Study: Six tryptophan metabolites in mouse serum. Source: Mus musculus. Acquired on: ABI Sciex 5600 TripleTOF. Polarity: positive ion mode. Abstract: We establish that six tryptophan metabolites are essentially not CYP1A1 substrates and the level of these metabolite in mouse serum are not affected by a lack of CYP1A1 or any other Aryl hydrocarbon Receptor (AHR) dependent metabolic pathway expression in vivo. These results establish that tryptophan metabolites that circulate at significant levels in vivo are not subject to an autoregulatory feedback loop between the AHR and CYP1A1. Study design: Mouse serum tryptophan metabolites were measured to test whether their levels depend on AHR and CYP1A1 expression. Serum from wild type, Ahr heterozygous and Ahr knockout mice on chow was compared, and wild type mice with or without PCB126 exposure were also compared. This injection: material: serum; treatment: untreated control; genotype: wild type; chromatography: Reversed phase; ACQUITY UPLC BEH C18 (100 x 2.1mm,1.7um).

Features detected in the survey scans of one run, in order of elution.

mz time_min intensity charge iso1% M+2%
930.2730 10.46 2.0e4 - - -
930.3736 10.46 1.9e4 - - -
930.1726 10.46 1.8e4 - - -
930.4737 10.46 1.5e4 - - -
930.5750 10.46 1.3e4 - - -
845.8851 10.46 1.1e4 - - -
845.7942 10.46 1.1e4 - - -
845.7035 10.46 1.1e4 - - -
845.9767 10.46 1.0e4 - - -
930.6732 10.46 9.3e3 1 7 25
846.0681 10.46 7.7e3 - - -
930.7743 10.46 7.0e3 1 16 27
845.6128 10.46 6.5e3 - - -
930.0724 10.46 6.4e3 - - -
846.1580 10.46 5.8e3 1 11 -
929.8726 10.46 4.6e3 1 85 30
845.5216 10.46 4.6e3 - - -
932.4712 10.46 4.2e3 - - -
775.3120 10.46 3.6e3 - - -
775.3974 10.46 3.4e3 - - -
775.4791 10.46 3.3e3 - - -
932.5718 10.46 3.2e3 - - -
846.2505 10.46 3.2e3 1 23 -
932.3716 10.46 2.8e3 - - -
845.4296 10.46 2.4e3 - - -
775.2282 10.46 2.4e3 3 113 -
775.6462 10.46 2.3e3 - - -
932.2731 10.46 2.1e3 2 92 -
846.3415 10.46 1.9e3 1 37 -
266.1731 10.57 2.4e3 - - -
277.0413 10.65 1.5e4 - - -
970.2536 10.73 3.9e4 3 95 -
873.6313 10.73 7.8e3 - - -
873.5324 10.73 7.5e3 - - -
873.4307 10.73 7.4e3 - - -
873.3314 10.73 5.8e3 2 77 -
969.9214 10.73 5.5e3 - - -
873.2320 10.73 3.8e3 2 166 -
972.3661 10.73 2.9e3 3 194 -
873.9314 10.73 2.5e3 - - -
975.0275 10.73 2.4e3 3 120 -
972.1443 10.73 2.3e3 3 123 -
988.3711 10.73 2.1e3 3 96 -
875.7291 10.73 2.0e3 - - -
875.8291 10.73 2.0e3 - - -
988.2596 10.73 2.0e3 3 131 -
973.8085 10.73 1.9e3 - - -
970.3658 10.77 3.7e4 - - -
970.4777 10.77 3.3e4 - - -
970.7003 10.77 2.8e4 - - -
970.8107 10.77 2.2e4 - - -
971.0347 10.77 1.2e4 1 16 52
970.1437 10.77 7.6e3 - - -
970.0312 10.77 7.5e3 - - -
956.2491 10.77 4.6e3 - - -
956.1386 10.77 3.7e3 - - -
975.1435 10.77 2.6e3 3 91 -
956.5835 10.77 2.0e3 - - -
974.9140 10.77 1.9e3 3 132 -
967.3745 10.77 1.8e3 - - -
948.1342 10.81 8.0e3 3 117 -
948.5806 10.81 7.2e3 - - -
948.0249 10.81 4.5e3 3 253 -
948.9152 10.81 2.0e3 - - -
948.2459 10.85 9.4e3 - - -
383.1679 10.85 3.1e3 - - -
968.4763 10.89 2.8e4 1 5 -
871.7308 10.89 7.9e3 - - -
871.8308 10.89 7.9e3 - - -
971.2550 10.89 5.2e3 - - -
871.5311 10.89 3.8e3 2 170 -
872.2321 10.89 2.7e3 - - -
968.8104 10.93 1.8e4 - - -
968.3658 10.93 1.1e4 3 204 -
968.2547 10.93 8.4e3 3 276 -
871.9322 10.93 6.5e3 - - -
971.1437 10.93 6.2e3 - - -
969.1449 10.93 5.6e3 - - -
968.1419 10.93 5.2e3 - - -
871.6306 10.93 5.1e3 2 88 -
971.3663 10.93 3.6e3 - - -
974.4707 10.93 2.9e3 - - -
974.3621 10.93 2.8e3 3 92 -
974.8047 10.93 2.4e3 - - -
973.4745 10.93 2.0e3 - - -
974.2472 10.93 1.9e3 3 171 -
971.5875 10.93 1.8e3 - - -
158.9613 11.09 1.9e3 - - -
981.9223 11.17 5.7e3 3 155 -
982.7004 11.17 2.1e3 - - -
982.0339 11.21 9.4e3 - - -
982.3679 11.21 7.4e3 - - -
981.8124 11.21 3.3e3 3 266 -
397.1844 11.21 2.6e3 1 22 -
673.2303 11.37 5.8e3 1 28 -
397.1836 11.48 2.1e3 - - -
391.2846 11.76 2.5e3 - - -
237.1484 11.84 3.5e3 - - -
277.1414 11.84 2.5e3 - - -
250.1782 11.88 1.0e4 1 16 -
228.1961 11.88 7.6e3 1 16 -
411.1994 11.96 3.5e3 - - -
227.1646 12.16 1.9e3 - - -
274.2741 12.20 5.7e4 1 18 -
411.1989 12.20 2.2e4 - - -
389.2170 12.20 1.2e4 - - -
371.2056 12.20 2.1e3 - - -
230.2479 12.24 2.4e3 - - -
512.3347 12.28 3.3e3 1 28 -
302.2146 12.36 9.2e3 - - -
309.1313 12.40 1.6e4 1 20 -
331.2106 12.40 2.6e3 - - -
353.1933 12.40 2.5e3 - - -
304.1755 12.40 2.1e3 - - -
353.1580 12.44 3.7e3 1 23 -
425.2150 12.47 3.3e4 1 25 -
403.2335 12.47 2.5e4 1 24 -
420.2591 12.47 6.5e3 - - -
397.1836 12.47 6.3e3 1 20 -
385.2228 12.47 5.3e3 1 23 -
441.2097 12.47 4.5e3 - - -
373.2739 12.47 3.8e3 - - -
291.1571 12.47 3.7e3 - - -
436.2541 12.47 2.9e3 1 36 -
233.1531 12.47 2.6e3 - - -
392.2284 12.47 2.2e3 - - -
368.2796 12.51 5.3e3 - - -
480.2803 12.51 1.8e3 - - -
344.2798 12.55 7.3e3 - - -
237.1490 12.59 2.7e3 - - -
616.1760 12.59 1.9e3 - - -
352.2235 12.67 3.0e3 - - -
417.2482 12.71 9.9e3 1 21 -
399.2384 12.71 3.8e3 - - -
434.2755 12.71 3.0e3 - - -
439.2304 12.75 8.2e3 - - -
370.2961 12.79 2.1e4 - - -
367.2096 12.79 4.1e3 - - -
345.2276 12.79 2.2e3 - - -
376.2600 12.83 1.3e4 - - -
393.2862 12.83 1.2e4 1 27 -
437.1938 12.87 4.3e4 1 29 4
415.2117 12.87 2.4e4 - - -
241.1798 12.87 3.1e3 - - -
461.2734 12.87 2.2e3 - - -
339.2152 12.91 4.2e3 - - -
346.1687 12.91 3.4e3 1 29 -
378.2412 12.95 1.1e4 1 23 -
350.2554 12.95 3.8e3 - - -
241.1415 12.95 3.5e3 - - -
431.2643 12.99 1.1e4 - - -
448.2920 12.99 3.6e3 - - -
372.3112 13.03 3.2e4 - - -
211.1328 13.07 4.8e3 - - -
278.2093 13.07 2.4e3 - - -
302.3053 13.11 2.7e3 - - -
415.2115 13.15 2.3e5 1 26 5
437.1936 13.15 1.4e5 1 26 4
432.2383 13.15 6.9e4 - - -
851.3970 13.15 3.2e4 1 59 -
460.2693 13.15 2.3e4 1 29 5
453.1678 13.15 9.5e3 1 27 11
434.2432 13.15 3.2e3 - - -
281.1384 13.15 3.0e3 - - -
337.2352 13.19 4.4e3 1 25 -
279.2324 13.19 2.5e3 - - -
409.2194 13.19 2.4e3 - - -
445.2799 13.23 1.5e4 - - -
307.2638 13.23 7.6e3 1 22 -
195.1016 13.23 3.7e3 - - -
516.3083 13.23 3.3e3 - - -
209.1172 13.23 2.6e3 - - -
386.3279 13.23 1.8e3 - - -
492.3086 13.31 6.8e3 1 30 -
337.1050 13.35 1.2e4 1 19 -
491.3071 13.35 3.0e3 - - -
447.2857 13.35 2.3e3 - - -
744.4515 13.35 2.3e3 - - -
452.3136 13.39 2.2e3 - - -
400.3424 13.43 1.7e5 - - -
380.2567 13.43 6.9e4 1 20 -
362.2460 13.43 2.8e3 - - -
487.2975 13.43 2.3e3 - - -
357.2792 13.46 5.6e3 - - -
468.3095 13.50 2.1e5 1 23 -
500.2786 13.50 1.3e5 1 27 -
490.2916 13.50 3.8e4 - - -
522.2603 13.50 1.1e4 1 40 -
542.3244 13.54 8.8e5 1 28 5
564.3072 13.54 1.1e5 1 30 19
476.2791 13.54 1.1e4 1 23 -
524.2781 13.54 8.2e3 - - -
299.6262 13.54 7.8e3 - - -
290.6399 13.54 7.0e3 - - -
300.6250 13.54 2.7e3 - - -
518.3250 13.58 1.3e5 1 29 -
430.8891 13.58 6.1e3 - - -
530.3254 13.58 4.2e3 - - -
524.3703 13.58 2.9e3 - - -
122.0961 13.58 1.9e3 - - -
